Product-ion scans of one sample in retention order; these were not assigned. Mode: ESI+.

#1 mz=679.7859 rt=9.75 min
70.0653:172 183.1496:49 213.0872:55 229.1554:79 230.1136:999 231.1157:102 261.0066:73 330.0645:69 493.1276:80 679.7832:150

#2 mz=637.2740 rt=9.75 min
70.0651:66 228.0149:57 229.1542:50 233.1289:69 284.0778:999 285.0812:117 286.0746:61 409.1243:118 522.2083:163 637.2719:99

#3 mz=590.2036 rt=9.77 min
128.1075:119 199.0246:276 227.0195:254 245.1134:119 261.0076:999 262.0105:120 263.0045:96 296.1944:129 330.2017:231 590.2026:126

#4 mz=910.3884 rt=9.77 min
244.1294:610 330.0656:629 331.0689:109 443.1494:830 444.1528:179 445.1465:104 471.1450:324 472.1489:81 667.2649:137 910.3877:999

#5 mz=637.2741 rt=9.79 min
70.0648:50 228.0143:62 233.1283:46 284.0774:999 285.0803:122 286.0744:48 409.1261:130 522.2089:186 523.2130:50 637.2726:94

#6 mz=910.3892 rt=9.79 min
244.1292:615 330.0652:646 331.0679:116 443.1494:834 444.1517:186 445.1476:99 471.1440:360 472.1483:82 667.2648:156 910.3870:999

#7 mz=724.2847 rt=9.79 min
70.0649:123 229.1547:999 230.1582:109 252.0148:530 253.0177:64 261.0074:58 321.0728:105 349.0680:172 463.0815:58 724.2817:57

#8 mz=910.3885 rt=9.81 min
244.1296:655 330.0659:664 331.0685:102 443.1499:896 444.1532:226 445.1479:109 471.1448:372 472.1481:102 667.2665:165 910.3873:999

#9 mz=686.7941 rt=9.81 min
70.0652:163 183.1495:99 227.0201:73 230.1140:999 231.1177:98 261.0076:507 275.1385:101 337.2242:164 365.2203:121 686.7927:134

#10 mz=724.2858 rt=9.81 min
70.0651:193 183.1500:44 229.1548:999 230.1580:103 252.0148:591 253.0189:53 261.0080:80 321.0728:130 349.0689:179 724.2837:48

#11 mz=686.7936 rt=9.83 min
70.0649:131 183.1502:73 227.0213:68 230.1142:999 231.1170:110 261.0074:493 275.1397:89 337.2237:169 365.2199:105 686.7916:132

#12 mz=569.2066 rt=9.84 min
70.0651:288 199.0255:113 230.1141:999 231.1168:115 244.1658:71 255.1130:589 256.1154:108 261.0079:610 263.0034:78 296.1947:195

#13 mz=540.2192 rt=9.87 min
70.0650:157 228.0151:494 229.1544:200 261.0063:169 269.0529:124 284.0774:999 285.0801:119 286.0750:67 409.1244:72 540.2210:89

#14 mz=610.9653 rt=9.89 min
70.0650:140 228.0150:92 270.0626:318 279.9714:88 294.9938:167 316.9768:999 317.9799:120 318.9734:142 344.1814:212 461.9611:138

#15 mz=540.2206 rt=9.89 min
70.0649:115 228.0147:501 229.0168:81 229.1543:248 261.0074:94 269.0545:93 284.0779:999 285.0801:159 409.1248:104 540.2189:112

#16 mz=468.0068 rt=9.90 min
294.9951:145 353.9897:56 354.9935:67 359.9813:197 360.9899:125 361.9892:71 370.0180:82 387.9763:155 405.9888:57 468.0060:999

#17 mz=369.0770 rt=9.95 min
121.0766:58 122.0830:152 123.0918:194 209.0714:59 289.1016:201 305.0795:106 307.0574:297 321.0745:89 322.0796:154 369.0762:999

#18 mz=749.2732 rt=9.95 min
229.1549:152 330.0655:239 394.0599:412 395.0605:107 422.0550:336 493.1283:999 494.1316:246 495.1256:114 521.1233:84 749.2708:990

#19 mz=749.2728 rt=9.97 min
70.0651:79 229.1548:154 330.0656:280 394.0605:457 395.0638:85 422.0552:383 493.1292:999 494.1313:248 495.1271:115 749.2702:814

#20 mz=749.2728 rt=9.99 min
229.1544:122 330.0643:219 394.0598:406 395.0633:90 422.0551:328 493.1282:999 494.1299:228 495.1276:131 521.1225:83 749.2694:955

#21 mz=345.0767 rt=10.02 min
199.0243:338 211.9956:278 212.9999:52 227.0197:245 245.9831:175 261.0070:999 262.0105:116 263.0022:96 295.0298:130 296.0366:85

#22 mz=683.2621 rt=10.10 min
70.0652:150 229.1546:999 230.1577:117 314.0335:914 315.0381:113 316.0307:81 342.0284:64 427.1168:43 455.1128:179 683.2603:151

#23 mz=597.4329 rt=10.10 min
95.0338:115 108.0417:81 179.1276:233 211.1179:153 223.1417:389 261.0082:50 280.2105:62 309.2036:67 310.2095:999 311.2129:143

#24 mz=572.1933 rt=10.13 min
258.2300:73 261.0078:64 295.1075:42 312.1337:192 316.0494:999 317.0521:162 318.0462:95 457.1286:140 458.1284:37 572.1917:195

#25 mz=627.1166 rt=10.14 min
70.0658:86 229.1542:148 230.9967:409 234.0587:322 244.9763:466 259.9989:237 261.0056:105 350.0118:91 460.0699:176 627.1129:999

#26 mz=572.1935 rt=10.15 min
119.0851:78 258.2301:42 261.0072:45 295.1080:43 312.1340:145 316.0489:999 317.0526:148 318.0466:90 457.1291:155 572.1898:193

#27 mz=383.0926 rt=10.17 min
269.1286:69 303.1162:235 319.0555:44 320.0645:98 321.0724:351 322.0760:56 335.0887:92 336.0952:61 353.0440:180 383.0914:999

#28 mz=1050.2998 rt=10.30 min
155.0814:70 229.1546:999 230.1582:113 261.0072:206 302.1501:110 376.2235:77 399.2035:35 530.2975:172 531.3007:49 1050.2972:311

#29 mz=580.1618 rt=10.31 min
199.0245:57 261.0075:175 282.0621:55 296.1931:56 330.0650:999 331.0686:153 332.0625:97 378.0660:131 477.1344:93 580.1600:820

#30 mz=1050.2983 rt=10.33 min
155.0815:71 229.1547:999 230.1578:109 261.0072:211 302.1502:110 376.2233:77 399.2035:34 530.2976:150 531.3010:42 1050.2972:312

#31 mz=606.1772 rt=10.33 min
116.0700:31 261.0061:51 301.0237:33 316.0496:999 317.0531:117 318.0468:99 491.1146:86 492.1169:34 606.1760:214

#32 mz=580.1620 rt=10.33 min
261.0074:110 276.0184:68 330.0654:999 331.0687:145 332.0645:127 334.0234:52 378.0661:133 477.1342:69 481.0919:75 580.1599:835

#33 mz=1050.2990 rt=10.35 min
155.0815:69 229.1545:999 230.1578:105 261.0072:201 302.1497:111 376.2227:73 399.2027:33 530.2974:154 531.3007:38 1050.2974:306

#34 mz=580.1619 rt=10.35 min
116.0699:63 261.0064:128 276.0191:73 330.0651:999 331.0686:179 332.0614:125 378.0651:101 477.1310:101 481.0943:63 580.1596:814

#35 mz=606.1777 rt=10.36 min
70.0653:58 116.0700:43 229.1550:48 261.0072:128 316.0500:999 317.0521:187 318.0438:108 491.1081:84 606.1755:224

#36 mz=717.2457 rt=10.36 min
70.0649:178 229.1549:966 230.1580:107 261.0093:130 314.0335:999 315.0370:140 316.0309:121 489.0977:148 490.0980:60 717.2440:199

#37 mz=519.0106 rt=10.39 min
199.0243:321 211.9962:140 213.0032:51 227.0193:234 245.9838:123 261.0070:999 262.0100:120 263.0037:74 409.9776:111 471.0061:96

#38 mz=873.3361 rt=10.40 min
155.0812:50 229.1551:253 286.1762:100 316.0492:999 317.0521:161 318.0457:100 383.2285:202 384.2335:41 873.3340:363

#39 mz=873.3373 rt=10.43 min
155.0815:45 229.1547:248 230.1575:33 286.1763:90 316.0494:999 317.0528:160 318.0458:99 383.2292:208 384.2326:35 873.3335:340

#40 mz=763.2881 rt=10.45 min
229.1552:180 261.0080:96 344.0806:210 394.0607:347 422.0556:374 423.0597:71 507.1448:822 508.1476:219 509.1451:117 763.2856:999

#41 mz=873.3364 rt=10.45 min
70.0651:36 155.0816:45 229.1547:308 286.1761:118 316.0497:999 317.0525:192 318.0469:112 383.2292:207 384.2324:36 873.3344:401

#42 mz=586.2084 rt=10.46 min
261.0071:64 298.0581:49 330.0654:999 331.0686:141 332.0618:100 344.0810:193 358.0602:140 443.1497:375 444.1531:71 586.2075:599

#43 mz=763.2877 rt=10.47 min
229.1554:121 261.0076:82 344.0812:216 394.0604:382 395.0641:81 422.0551:370 507.1443:898 508.1473:225 509.1425:120 763.2855:999

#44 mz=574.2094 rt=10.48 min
70.0653:94 199.0238:277 211.9958:88 227.0197:295 245.9839:107 261.0073:999 262.0097:126 263.0040:103 314.2063:215 574.2078:87

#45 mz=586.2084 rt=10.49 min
261.0068:74 330.0646:999 331.0680:149 332.0608:116 344.0808:288 358.0602:137 443.1497:359 444.1521:87 471.1433:62 586.2064:627

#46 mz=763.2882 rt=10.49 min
229.1548:110 261.0070:96 344.0805:232 394.0598:447 422.0543:418 423.0569:95 507.1436:881 508.1474:244 509.1420:113 763.2854:999

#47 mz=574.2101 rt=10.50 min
70.0648:155 199.0243:292 201.1235:95 211.9953:89 227.0194:238 229.1546:160 261.0070:999 262.0113:94 314.2068:169 330.0640:88

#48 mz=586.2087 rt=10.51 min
261.0072:57 330.0651:999 331.0680:169 332.0621:106 344.0807:272 358.0606:144 443.1494:378 444.1514:98 471.1441:52 586.2062:544

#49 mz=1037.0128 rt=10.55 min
227.0200:35 261.0077:999 262.0106:110 263.0042:96 425.0022:40 452.9971:30 471.0068:93 519.0103:103

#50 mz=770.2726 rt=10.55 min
70.0651:112 229.1551:999 230.1584:98 270.0622:161 298.0032:457 299.0057:53 299.9990:55 367.0616:78 395.0562:122 770.2706:61

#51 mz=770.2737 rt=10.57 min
70.0651:103 229.1548:999 230.1584:127 270.0616:64 298.0031:446 299.0051:67 299.9996:47 367.0609:82 395.0542:118 770.2706:64

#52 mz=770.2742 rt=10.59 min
70.0651:122 229.1544:999 230.1575:104 298.0020:449 299.0046:62 299.9981:35 367.0592:81 395.0550:133 770.2690:69

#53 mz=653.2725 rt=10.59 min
245.1137:50 261.0071:82 284.0764:80 330.0651:206 358.0586:55 429.1324:348 430.1349:68 653.2696:999

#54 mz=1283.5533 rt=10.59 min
330.0643:118 429.1331:112 455.2650:88 457.1272:236 583.3224:223 827.4289:320 828.4302:141 1039.4423:141 1040.4445:83 1283.5486:999

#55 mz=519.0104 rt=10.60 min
199.0239:277 211.9960:134 227.0192:180 245.9832:95 261.0064:999 262.0091:116 263.0028:90 409.9775:170 424.9984:63 471.0046:209

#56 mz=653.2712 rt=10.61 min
229.1545:47 261.0073:88 284.0761:41 330.0638:226 331.0670:37 358.0586:69 429.1331:410 430.1338:73 431.1315:56 653.2684:999

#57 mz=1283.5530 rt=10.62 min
330.0649:116 429.1328:132 455.2645:78 457.1283:260 583.3235:212 827.4285:331 828.4312:155 1039.4442:122 1040.4451:85 1283.5482:999

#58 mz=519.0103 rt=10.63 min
199.0247:277 211.9956:125 215.0193:113 227.0190:209 245.9832:103 261.0069:999 262.0102:115 409.9761:255 424.9991:94 471.0044:343

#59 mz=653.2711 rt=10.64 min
70.0656:43 229.1553:52 261.0064:90 330.0649:177 331.0681:61 358.0580:53 429.1327:396 430.1363:109 431.1300:70 653.2686:999

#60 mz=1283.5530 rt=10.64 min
330.0645:102 429.1336:127 455.2645:72 457.1284:234 583.3232:190 827.4276:284 828.4294:126 1039.4426:133 1040.4457:67 1283.5461:999

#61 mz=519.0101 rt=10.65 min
199.0243:339 211.9965:131 215.0199:128 227.0195:249 245.9843:116 261.0073:999 262.0097:108 366.9581:111 409.9775:359 471.0051:365

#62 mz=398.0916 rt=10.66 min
171.0297:56 199.0241:351 211.9962:178 213.0018:53 214.0111:51 227.0194:240 245.9839:143 261.0074:999 262.0087:147 263.0047:63

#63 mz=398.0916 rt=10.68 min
171.0298:42 199.0239:365 211.9957:227 213.0039:44 214.0117:46 227.0205:220 245.9836:187 261.0070:999 262.0098:88 263.0042:59

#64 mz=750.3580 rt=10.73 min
70.0653:130 229.1550:999 230.1588:89 284.0776:938 285.0810:131 286.0745:68 312.0718:50 409.1263:75 522.2097:151 750.3559:156

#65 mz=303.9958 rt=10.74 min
207.9882:86 208.9959:63 211.0108:118 223.0126:258 224.0173:75 241.9759:302 255.9931:117 256.9998:408 258.0026:64 303.9951:999

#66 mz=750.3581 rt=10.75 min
70.0652:134 229.1548:999 230.1578:93 284.0776:859 285.0802:117 286.0741:77 409.1258:73 522.2092:129 523.2122:44 750.3570:143

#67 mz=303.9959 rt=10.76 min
207.9894:80 210.0032:85 211.0122:161 223.0121:340 240.9684:81 241.9762:476 255.9911:95 256.9995:480 258.0016:87 303.9954:999

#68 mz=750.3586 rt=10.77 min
70.0649:121 229.1550:999 230.1581:109 284.0775:949 285.0808:153 286.0734:59 312.0727:71 409.1248:75 522.2097:153 750.3566:147

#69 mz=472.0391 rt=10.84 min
211.9946:39 377.9931:57 392.0079:132 409.9655:134 424.9905:106 440.0118:999 441.0146:237 442.0110:132

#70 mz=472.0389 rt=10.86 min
165.0006:61 377.9937:87 391.0023:60 392.0085:166 409.9680:139 424.9899:89 440.0118:999 441.0150:244 442.0081:137 472.0378:71

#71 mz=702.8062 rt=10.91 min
261.0073:44 330.0659:158 344.1810:43 429.1335:459 430.1366:106 431.1313:90 457.1294:54 563.5048:65 653.2652:39 702.8030:999

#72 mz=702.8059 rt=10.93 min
330.0657:131 344.1825:45 358.0600:54 429.1336:513 430.1356:111 431.1320:67 457.1288:56 563.5020:71 653.2696:51 702.8034:999

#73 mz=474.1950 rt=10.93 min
70.0657:159 72.0806:149 244.2128:60 330.0651:172 429.1342:80 440.0121:199 441.0109:64 461.1745:53 474.1932:999

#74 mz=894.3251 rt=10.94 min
233.1283:195 261.1239:137 344.0811:123 378.0650:326 406.0596:229 491.1488:999 492.1524:275 493.1477:133 519.1446:145 894.3228:859

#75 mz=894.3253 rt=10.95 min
233.1288:188 261.1235:129 344.0806:106 378.0650:301 406.0599:231 491.1488:999 492.1524:285 493.1477:130 519.1434:144 894.3219:847

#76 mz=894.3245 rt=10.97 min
233.1283:177 261.1235:131 344.0810:125 378.0652:324 406.0597:264 491.1493:999 492.1523:260 493.1470:125 519.1439:144 894.3220:555

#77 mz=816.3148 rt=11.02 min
263.1392:604 330.0651:475 331.0666:96 358.0590:133 360.1920:555 361.1955:99 429.1331:999 430.1361:207 431.1287:108 816.3120:992

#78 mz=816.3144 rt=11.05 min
263.1390:573 330.0655:465 358.0599:134 360.1919:482 361.1956:100 429.1332:999 430.1366:217 431.1313:112 457.1281:77 816.3121:838

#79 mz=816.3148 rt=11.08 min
263.1392:582 264.1419:86 330.0652:504 358.0599:124 360.1921:473 361.1953:97 429.1337:999 430.1369:216 431.1312:115 816.3118:544

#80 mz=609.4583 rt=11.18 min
95.0337:144 108.0418:62 207.1587:178 239.1497:118 251.1732:339 294.2273:89 308.2196:891 309.2227:146 324.2253:999 325.2305:184

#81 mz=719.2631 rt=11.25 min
229.1545:78 316.0495:999 317.0522:143 318.0462:85 491.1122:128 719.2595:199

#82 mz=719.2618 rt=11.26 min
229.1543:94 316.0491:999 317.0520:151 318.0464:109 491.1123:130 719.2587:220

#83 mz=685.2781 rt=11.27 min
229.1546:113 316.0492:999 317.0522:169 318.0451:107 457.1279:205 458.1297:48 685.2750:191

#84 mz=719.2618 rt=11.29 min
229.1544:95 316.0490:999 317.0518:147 318.0446:100 491.1112:144 492.1161:30 719.2579:194

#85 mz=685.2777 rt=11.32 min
229.1550:117 316.0495:999 317.0531:157 318.0455:100 457.1280:170 458.1298:38 685.2753:159

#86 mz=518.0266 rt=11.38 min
165.0002:72 240.0154:93 261.0063:129 437.9945:75 455.9514:236 456.9537:75 485.9982:999 487.0027:219 487.9965:160 518.0220:160

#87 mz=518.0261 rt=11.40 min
165.0003:71 240.0143:98 261.0073:156 423.9796:113 437.9954:65 455.9532:280 485.9984:999 487.0015:232 487.9956:173 518.0226:126

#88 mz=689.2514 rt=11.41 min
199.0247:238 227.0191:242 227.1549:188 261.0071:999 262.0103:113 298.1768:389 316.1664:220 429.2499:660 430.2523:151 689.2495:308

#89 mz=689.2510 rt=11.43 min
199.0240:260 227.0197:279 227.1546:185 261.0077:999 262.0101:119 298.1762:407 316.1661:192 429.2498:577 430.2531:144 689.2490:260

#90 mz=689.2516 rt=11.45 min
199.0247:304 227.0197:315 227.1547:222 261.0070:999 262.0107:125 298.1764:430 316.1658:171 429.2497:632 430.2530:149 689.2488:319

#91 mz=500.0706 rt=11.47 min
199.0245:360 211.9956:141 213.0015:49 214.0119:61 227.0201:201 245.9839:133 261.0069:999 262.0095:141 263.0042:87

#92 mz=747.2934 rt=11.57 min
188.1434:259 215.1388:891 227.0199:247 245.1650:298 261.0072:858 273.1599:466 374.2077:407 487.2914:999 488.2950:232 747.2919:471

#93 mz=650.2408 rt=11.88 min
188.1433:167 199.0243:266 227.0197:291 261.0071:999 262.0103:118 263.0045:113 277.1549:224 390.2389:465 391.2417:116 650.2399:108

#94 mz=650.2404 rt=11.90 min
188.1431:193 199.0242:296 227.0188:298 245.9852:94 261.0073:999 262.0100:121 277.1547:267 390.2385:486 391.2417:108 650.2371:156

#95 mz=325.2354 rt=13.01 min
95.0340:49 108.0420:51 207.1584:120 239.1494:66 251.1742:92 325.2348:999

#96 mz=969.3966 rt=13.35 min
453.1717:62 539.2081:52 969.3943:999

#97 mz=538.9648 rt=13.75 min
199.0242:545 211.9961:356 213.0027:162 227.0196:276 245.9843:219 261.0072:438 277.9563:168 290.9628:251 444.9732:178 538.9630:999

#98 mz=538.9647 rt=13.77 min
199.0246:755 211.9956:443 227.0195:437 245.9834:277 260.9169:183 261.0070:513 277.9557:243 290.9633:265 444.9726:197 538.9631:999

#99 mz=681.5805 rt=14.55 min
112.0280:44 115.0868:143 231.1428:101 350.2570:125 350.7606:60 353.2663:999 354.2705:82 515.3960:145 515.8972:93 681.5766:92

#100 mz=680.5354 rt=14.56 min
115.0866:57 231.1431:165 350.2582:851 350.7597:352 351.2609:90 353.2664:999 354.2706:198 515.3959:423 515.8978:280 516.3997:97

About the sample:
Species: Burkholderia
MS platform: impact
Preparation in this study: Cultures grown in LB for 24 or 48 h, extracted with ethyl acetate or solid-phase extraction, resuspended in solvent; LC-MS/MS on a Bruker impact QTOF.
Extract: solid-phase extraction
Medium: LB
Strain: Burkholderia cenocepacia K56-2
Genotype: hmgA variant
Title: Burkholderia trimethoprim LB
Repository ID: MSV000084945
